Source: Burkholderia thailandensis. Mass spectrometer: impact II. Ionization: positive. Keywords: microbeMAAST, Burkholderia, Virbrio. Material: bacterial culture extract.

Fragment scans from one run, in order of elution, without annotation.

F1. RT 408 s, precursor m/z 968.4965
  968.4956,100
  945.9826,2
  946.4825,2
  946.9855,1
  613.3081,1
  959.4865,1
  959.9883,1

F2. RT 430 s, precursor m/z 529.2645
  227.1182,100
  255.1134,83
  283.1078,61
  380.1599,25
  235.1190,21
  229.1552,19
  228.1219,15
  527.2852,15
  130.0648,14
  70.0651,14
  256.1155,14
  284.1109,9
  125.0234,7
  511.2534,7
  236.1236,6
  110.0710,5
  146.0606,4
  381.1609,4

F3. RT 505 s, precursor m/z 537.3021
  277.1154,100
  105.0335,90
  235.1203,69
  219.1742,62
  134.0814,54
  403.2320,45
  344.1862,45
  121.0653,41
  176.0350,41
  167.1438,40
  116.0704,35
  70.0653,34
  535.2771,32

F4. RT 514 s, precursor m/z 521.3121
  235.1188,100
  521.3100,99
  105.0337,61
  110.0710,19
  236.1229,13
  286.2170,10
  70.0649,7
  207.1227,5
  162.1029,5
  166.0612,4
  116.0703,4

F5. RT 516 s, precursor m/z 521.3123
  521.3117,100
  235.1190,98
  105.0335,58
  110.0715,19
  236.1221,13
  207.1248,6
  70.0652,4

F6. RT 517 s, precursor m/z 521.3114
  235.1190,100
  521.3111,81
  105.0335,64
  110.0712,20
  236.1220,11
  207.1242,5
  166.0611,4

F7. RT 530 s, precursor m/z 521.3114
  235.1192,100
  521.3113,81
  105.0336,73
  110.0712,19
  236.1222,11
  207.1248,6
  166.0612,5
  162.1028,4
  70.0653,4
  106.0369,4

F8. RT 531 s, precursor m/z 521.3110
  235.1194,100
  521.3108,97
  105.0337,72
  110.0713,17
  236.1217,9
  207.1242,7
  162.1015,5
  166.0607,5
  70.0651,4
  106.0367,4

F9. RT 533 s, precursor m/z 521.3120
  521.3120,100
  235.1193,85
  105.0338,63
  110.0714,13
  346.0911,7
  236.1226,6
  116.0720,5
  314.0626,5
  106.0386,4

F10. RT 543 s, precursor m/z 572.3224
  291.1453,100
  282.1853,37
  292.1483,14
  572.3228,6
  283.1884,6

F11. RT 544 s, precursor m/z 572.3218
  291.1454,100
  282.1855,35
  292.1491,13
  283.1890,8
  572.3221,7
  184.0759,5

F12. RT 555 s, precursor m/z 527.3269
  256.1698,100
  272.1649,58
  257.1732,17
  273.1679,9

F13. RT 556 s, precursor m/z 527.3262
  256.1698,100
  272.1647,59
  257.1736,16
  273.1685,9

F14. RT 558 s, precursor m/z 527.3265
  256.1698,100
  272.1647,57
  257.1730,17
  273.1681,9

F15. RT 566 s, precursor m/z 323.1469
  323.1468,100
  194.0636,34
  306.1893,29
  195.0734,19
  213.0824,15
  212.0754,15
  208.0791,11
  180.0474,10
  220.0804,10
  238.0898,8
  239.0993,7
  181.0553,6
  199.0658,5

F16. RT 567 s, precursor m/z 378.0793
  378.0797,100
  272.0531,95
  317.0518,38
  376.2588,32
  300.0475,28
  360.0685,23
  273.0568,20
  261.0613,11
  318.0550,7
  292.2024,7
  209.1299,6
  361.0710,5
  301.0518,5
  302.1876,5

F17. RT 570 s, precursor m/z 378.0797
  272.0530,100
  378.0790,97
  376.2586,50
  317.0510,28
  300.0485,24
  360.0695,22
  273.0559,19
  261.0616,10
  209.1291,10
  302.1863,8
  292.2019,8
  275.1760,6
  218.1292,6
  318.0539,6

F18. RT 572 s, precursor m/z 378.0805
  272.0533,100
  378.0800,99
  376.2597,76
  317.0512,37
  300.0476,23
  360.0694,22
  273.0556,15
  292.2028,15
  209.1284,13
  261.0618,11
  302.1866,11
  275.1762,7
  301.0517,7
  318.0541,7
  218.1298,6
  293.2037,5
  361.0732,4
  208.1438,4

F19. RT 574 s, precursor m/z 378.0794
  272.0534,100
  378.0797,67
  376.2594,40
  317.0508,33
  300.0490,25
  273.0571,18
  360.0689,17
  261.0611,10
  209.1290,7
  302.1865,7
  292.2024,6
  318.0544,6
  301.0525,6
  275.1759,5
  218.1287,5
  361.0716,4

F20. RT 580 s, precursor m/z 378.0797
  272.0531,100
  378.0794,67
  317.0512,33
  300.0480,25
  273.0561,20
  360.0693,17
  261.0611,10
  318.0553,7
  376.2591,7
  301.0513,5
  361.0726,4

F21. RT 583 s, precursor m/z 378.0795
  272.0531,100
  378.0793,94
  317.0505,33
  360.0689,23
  300.0479,22
  273.0565,18
  261.0609,10
  318.0555,7
  301.0521,6
  361.0724,4

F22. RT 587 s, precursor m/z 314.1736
  314.1736,100
  184.0765,15
  202.0869,14
  186.0921,10
  212.0707,9
  173.0836,7
  176.0707,5

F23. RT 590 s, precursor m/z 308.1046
  275.0706,100
  308.1040,75
  247.0757,40
  276.0753,18
  219.1240,17
  293.0813,9
  248.0781,9
  141.1276,8
  169.1225,7
  219.0804,6
  105.0333,6
  191.0852,5
  289.0492,5
  120.0443,5
  257.0600,4

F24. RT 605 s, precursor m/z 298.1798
  298.1806,100
  186.0924,22
  184.0756,17
  133.0654,13
  173.0839,12
  282.1851,11
  198.0906,10
  189.0781,9
  213.0787,9
  228.1040,6
  197.0833,6
  172.0764,6

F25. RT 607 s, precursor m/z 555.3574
  270.1857,100
  286.1807,75
  271.1894,17
  287.1841,13

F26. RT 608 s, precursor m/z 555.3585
  270.1858,100
  286.1807,57
  271.1893,16
  287.1840,10

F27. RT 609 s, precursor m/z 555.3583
  270.1855,100
  286.1805,47
  271.1891,18
  287.1840,8

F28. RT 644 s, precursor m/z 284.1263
  284.1263,100
  282.1857,80
  184.0759,56
  175.0632,38
  198.0918,28
  173.0840,26
  159.0687,21
  197.0840,16
  158.0611,16
  196.0757,15
  172.0763,13
  146.0604,12
  174.0555,12
  185.0805,9
  211.0984,8
  199.0977,8
  130.0656,8
  210.0921,8
  174.0875,8
  183.0679,8
  186.0556,7
  162.0560,7
  186.0909,7
  188.0723,7

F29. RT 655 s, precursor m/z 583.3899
  284.2015,100
  300.1964,56
  285.2048,18
  301.1996,10

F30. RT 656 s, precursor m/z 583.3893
  284.2017,100
  300.1963,67
  285.2046,22
  301.1995,13

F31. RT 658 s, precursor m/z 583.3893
  284.2021,100
  300.1966,73
  285.2047,26
  301.1996,15

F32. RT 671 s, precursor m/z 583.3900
  284.2017,100
  300.1964,56
  285.2052,19
  301.2000,10

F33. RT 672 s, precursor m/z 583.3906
  284.2016,100
  300.1967,58
  285.2050,18
  301.2003,11

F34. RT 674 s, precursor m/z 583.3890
  284.2016,100
  300.1964,59
  285.2053,18
  301.2003,11

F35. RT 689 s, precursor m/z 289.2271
  287.2205,100
  174.0877,13
  173.0842,10
  187.0961,5

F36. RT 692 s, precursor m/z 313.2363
  313.2357,100
  125.0601,18
  223.1706,5
  97.0656,4

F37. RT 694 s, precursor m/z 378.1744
  378.1737,100
  214.0871,57
  189.0796,46
  215.0938,32
  242.1183,24
  228.1031,20
  202.0881,14
  200.0721,12
  282.1875,11
  190.0838,7
  216.0996,7
  229.1105,6
  270.1499,6
  203.0947,5

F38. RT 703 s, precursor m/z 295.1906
  173.0844,100
  159.0689,38
  295.1945,15
  184.0769,14
  198.0915,13
  186.0925,13
  172.0770,13
  174.0928,7
  144.0810,6

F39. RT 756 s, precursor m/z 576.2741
  301.1422,100
  576.2745,19
  159.0689,19
  302.1459,12
  257.0972,9
  149.0244,5

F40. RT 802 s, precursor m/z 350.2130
  350.2128,100
  236.1092,11
  222.0924,7
  264.1026,6
  250.0875,4
  278.1186,4
